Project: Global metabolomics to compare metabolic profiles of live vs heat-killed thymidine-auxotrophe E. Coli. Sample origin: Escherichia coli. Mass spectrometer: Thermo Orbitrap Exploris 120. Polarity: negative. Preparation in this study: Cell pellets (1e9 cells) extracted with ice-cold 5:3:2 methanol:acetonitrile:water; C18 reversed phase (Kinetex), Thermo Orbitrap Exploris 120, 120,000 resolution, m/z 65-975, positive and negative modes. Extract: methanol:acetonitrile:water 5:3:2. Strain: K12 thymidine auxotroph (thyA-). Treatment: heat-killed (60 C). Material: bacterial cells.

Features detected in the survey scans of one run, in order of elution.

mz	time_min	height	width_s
521.397	2.19	6.4e5	9
413.166	2.19	5.5e5	10
65.014	2.19	4.0e5	5
689.585	2.19	3.8e5	2
522.390	2.19	3.3e5	8
389.255	2.19	3.0e5	4
93.824	2.19	3.0e5	4
513.238	2.19	2.6e5	4
134.865	2.19	2.3e5	7
389.335	2.20	5.4e5	9
343.267	2.20	5.3e5	6
536.406	2.20	5.2e5	7
580.360	2.20	4.6e5	6
470.287	2.20	3.6e5	5
348.203	2.20	2.6e5	10
472.258	2.20	2.2e5	2
97.579	2.20	2.1e5	15
528.255	2.20	2.0e5	8
688.500	2.20	1.6e5	3
780.592	2.20	4.2e5	6
241.217	2.20	2.6e5	13
138.890	2.20	2.2e5	7
116.070	2.20	2.0e5	4
619.481	2.20	1.7e5	3
165.019	2.20	1.3e5	2
267.233	2.21	5.7e5	2
363.185	2.21	4.0e5	8
585.528	2.21	3.5e5	9
390.331	2.21	2.8e5	1
492.273	2.21	2.4e5	2
475.382	2.21	2.4e5	2
561.438	2.21	1.9e5	7
311.981	2.21	1.5e5	2
404.292	2.21	5.7e5	11
295.228	2.21	4.8e5	2
307.205	2.21	4.3e5	1
525.310	2.21	3.7e5	4
390.292	2.21	3.4e5	4
112.999	2.21	2.1e5	1
219.088	2.21	1.9e5	2
629.027	2.21	1.9e5	2
313.114	2.21	1.6e5	3
469.293	2.22	5.6e5	10
727.592	2.22	2.6e5	5
199.170	2.22	1.7e5	5
505.375	2.22	3.5e5	9
381.195	2.23	5.9e5	9
241.073	2.23	5.1e5	7
331.284	2.23	5.0e5	16
703.590	2.23	4.7e5	1
310.099	2.23	4.5e5	2
611.329	2.23	3.5e5	14
595.450	2.23	2.9e5	4
121.030	2.23	2.8e5	11
678.451	2.23	1.9e5	5
91.305	2.23	1.6e5	8
361.242	2.23	1.3e5	3
507.191	2.23	1.3e5	1
362.282	2.23	6.6e5	11
641.572	2.23	6.2e5	3
611.384	2.23	5.4e5	15
405.286	2.23	4.1e5	6
551.363	2.23	3.7e5	6
345.283	2.23	3.5e5	12
447.244	2.23	3.3e5	6
284.268	2.23	2.9e5	9
439.256	2.23	2.9e5	21
598.371	2.23	2.8e5	6
448.239	2.23	2.6e5	2
369.267	2.23	2.3e5	8
76.300	2.23	1.5e5	5
547.422	2.23	5.0e5	14
565.206	2.23	3.3e5	5
289.166	2.23	2.3e5	2
413.174	2.23	1.7e5	1
687.497	2.24	5.6e5	5
539.326	2.24	5.0e5	7
461.349	2.24	2.6e5	13
613.400	2.24	2.5e5	9
785.670	2.24	2.4e5	4
421.157	2.24	2.0e5	5
703.599	2.24	5.9e5	2
422.151	2.24	5.2e5	10
463.265	2.24	2.5e5	2
597.368	2.25	5.7e5	8
197.155	2.25	5.3e5	1
917.564	2.25	4.5e5	2
161.022	2.25	2.8e5	8
593.390	2.25	2.2e5	11
822.547	2.25	2.1e5	6
848.460	2.25	2.0e5	2
118.933	2.25	1.9e5	2
779.590	2.25	6.2e5	6
702.508	2.25	4.1e5	11
713.513	2.25	2.5e5	3
659.547	2.25	2.2e5	2
77.955	2.25	2.2e5	9
79.614	2.25	1.4e5	6
341.270	2.26	3.2e5	1
363.274	2.26	2.4e5	12
